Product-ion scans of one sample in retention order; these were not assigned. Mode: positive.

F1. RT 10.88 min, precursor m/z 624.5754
80.948 8
90.977 8
112.879 6
158.964 10
216.923 12
226.951 26
283.762 6
307.281 8
307.311 49
308.291 100
309.299 73
323.306 41
324.291 58
325.290 66
325.323 34
326.326 43
341.311 10
342.319 14
405.454 6
606.564 25

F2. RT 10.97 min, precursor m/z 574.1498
85.102 3
89.060 17
133.086 5
184.034 64
185.038 23
186.029 27
216.004 3
226.750 3
229.101 6
260.065 43
261.069 28
262.082 76
263.085 46
264.075 24
293.045 78
294.049 49
295.041 100
368.022 3
397.343 3
446.112 5
447.120 9
448.114 34
482.318 3

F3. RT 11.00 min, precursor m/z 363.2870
89.060 9
90.977 78
149.023 3
158.964 37
226.951 3
321.239 4
363.287 100

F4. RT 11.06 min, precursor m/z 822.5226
83.086 4
86.097 30
95.086 3
146.982 100
181.896 3
184.073 5
374.437 4
428.758 3
439.221 3
549.487 30
571.469 98
647.670 4
695.462 50
754.535 47
760.826 3

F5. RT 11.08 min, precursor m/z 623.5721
92.110 3
305.295 4
306.279 21
307.311 37
308.294 100
323.305 52
324.289 93
325.321 42
341.317 35
587.550 11
605.558 25

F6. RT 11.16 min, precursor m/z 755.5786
86.097 28
146.982 100
184.074 22
365.302 18
413.265 32
550.490 25
571.466 11
572.472 64
696.463 18

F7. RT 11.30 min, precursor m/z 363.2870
89.060 9
90.977 88
158.964 40
321.240 4
363.286 100

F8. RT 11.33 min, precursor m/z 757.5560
86.097 11
125.000 5
146.982 5
184.073 100
185.077 12

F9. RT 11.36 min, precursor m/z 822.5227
81.071 4
86.097 32
95.086 4
146.982 100
184.073 10
288.922 3
549.487 35
571.468 84
695.460 53
754.531 34

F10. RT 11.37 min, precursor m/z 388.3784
87.964 4
89.060 100
92.110 8
109.123 4
116.968 53
133.086 76
177.112 10
195.036 45
196.832 4
299.211 5
371.223 6

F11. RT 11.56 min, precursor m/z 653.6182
81.040 4
307.310 32
308.295 100
325.323 29
335.340 25
336.325 85
353.353 28
617.596 28

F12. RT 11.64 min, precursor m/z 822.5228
86.097 29
92.105 3
95.086 4
146.982 100
184.073 11
439.226 3
549.486 33
571.470 70
695.461 47
754.533 38

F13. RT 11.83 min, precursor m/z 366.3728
89.060 5
199.169 7
284.294 100
366.373 81

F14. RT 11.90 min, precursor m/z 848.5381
86.097 32
92.111 11
146.982 96
360.925 6
575.502 38
597.485 100
701.183 7
721.478 55
780.543 38

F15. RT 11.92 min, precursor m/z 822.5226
81.071 3
85.102 3
86.097 34
146.982 100
184.073 12
198.088 5
549.487 30
571.469 85
695.460 46
754.533 28

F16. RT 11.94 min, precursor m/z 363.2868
89.060 9
90.977 90
158.964 40
226.950 3
321.239 4
363.286 100

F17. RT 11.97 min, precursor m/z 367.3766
284.295 34
285.298 96
367.376 100

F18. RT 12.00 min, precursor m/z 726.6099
86.097 11
131.085 2
146.982 26
184.073 6
294.183 3
467.361 3
514.585 3
521.458 4
543.438 12
556.179 3
667.418 3
726.610 100

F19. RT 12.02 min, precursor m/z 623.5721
305.295 4
306.279 12
307.310 24
308.259 4
308.294 100
323.305 42
324.289 66
325.321 28
341.316 20
587.550 9
605.560 19

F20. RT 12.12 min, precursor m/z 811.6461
86.097 5
92.111 5
125.000 4
184.073 100
185.076 18
329.174 4
365.302 28
427.922 4
440.995 3
469.329 67
710.434 3
734.679 4
789.340 3

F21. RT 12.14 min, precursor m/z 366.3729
89.060 5
195.123 3
199.169 5
284.295 100
324.258 4
366.373 79

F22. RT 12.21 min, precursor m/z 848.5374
86.097 40
92.111 6
146.982 100
147.044 5
256.800 5
265.287 5
357.438 6
453.213 6
575.499 24
576.689 5
597.483 86
721.477 42
780.550 34
780.769 6

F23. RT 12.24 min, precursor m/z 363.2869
89.060 7
90.977 93
92.105 3
158.964 43
226.952 4
321.241 4
363.287 100

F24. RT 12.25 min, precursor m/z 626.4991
264.268 25
307.311 34
308.290 78
309.298 100
325.321 38
326.324 40
590.570 34

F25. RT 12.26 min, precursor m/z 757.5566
86.097 11
125.000 5
146.982 6
184.073 100
185.077 11

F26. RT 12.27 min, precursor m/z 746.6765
86.097 20
105.070 4
117.070 3
125.000 4
131.085 3
139.016 14
184.073 99
198.089 100
199.092 4
355.300 5
384.326 29
401.352 16
665.597 5

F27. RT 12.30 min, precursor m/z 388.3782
89.060 100
92.112 6
107.070 5
116.968 59
133.086 66
152.990 5
177.112 6
195.036 64

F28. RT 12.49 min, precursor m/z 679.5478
86.097 9
100.113 3
184.073 68
185.077 13
381.384 6
397.377 6
661.617 3
679.557 100

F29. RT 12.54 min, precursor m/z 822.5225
83.086 4
86.097 32
146.982 100
184.073 11
198.088 18
549.488 26
571.469 78
695.460 45
754.533 37

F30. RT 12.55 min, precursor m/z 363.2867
89.060 8
90.977 97
158.964 43
321.239 4
363.287 100

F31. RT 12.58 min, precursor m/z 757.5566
86.097 13
125.000 6
146.981 5
184.073 100
185.077 12

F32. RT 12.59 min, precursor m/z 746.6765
86.097 17
125.000 3
139.015 12
184.073 71
198.089 100
199.092 3
384.326 17
401.353 12
665.601 4

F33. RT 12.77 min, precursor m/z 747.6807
86.097 19
125.000 3
139.015 13
184.073 62
185.077 7
198.089 100
199.092 19
384.326 7
385.330 8
401.352 6
402.356 5

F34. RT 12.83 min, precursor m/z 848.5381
86.097 35
146.982 100
186.200 5
189.808 5
233.829 4
291.136 5
343.340 7
404.452 5
405.280 6
439.219 5
575.504 32
597.485 70
721.475 42
780.551 45

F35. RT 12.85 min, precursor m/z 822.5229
81.070 4
86.097 39
95.086 4
146.982 100
184.073 7
198.089 22
549.487 32
571.471 79
695.462 54
754.534 40

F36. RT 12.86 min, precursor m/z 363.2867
89.060 7
90.977 87
158.964 41
321.242 6
363.287 100

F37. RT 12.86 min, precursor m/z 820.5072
86.097 32
116.968 8
139.016 21
146.982 39
184.074 7
195.037 13
198.089 100
293.734 3
316.291 3
484.380 4
547.471 15
569.454 42
693.445 20
752.513 17

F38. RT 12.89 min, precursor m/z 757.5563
86.097 11
124.999 5
146.982 6
184.073 100
185.077 11

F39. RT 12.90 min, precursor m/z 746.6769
86.097 15
139.015 11
184.073 43
198.089 100
199.092 4
384.326 10
401.352 6

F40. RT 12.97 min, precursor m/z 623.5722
90.977 3
92.111 5
95.086 3
305.296 4
306.279 18
307.310 34
308.294 100
323.305 53
324.289 84
325.321 35
341.316 27
587.548 9
605.563 19

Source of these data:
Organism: Homo sapiens
MS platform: Exactive (Thermo Scientific)
Material: hepatoma cells
Treatment: palmitate
Extract: chloroform/methanol
Strain: HepG2
Title: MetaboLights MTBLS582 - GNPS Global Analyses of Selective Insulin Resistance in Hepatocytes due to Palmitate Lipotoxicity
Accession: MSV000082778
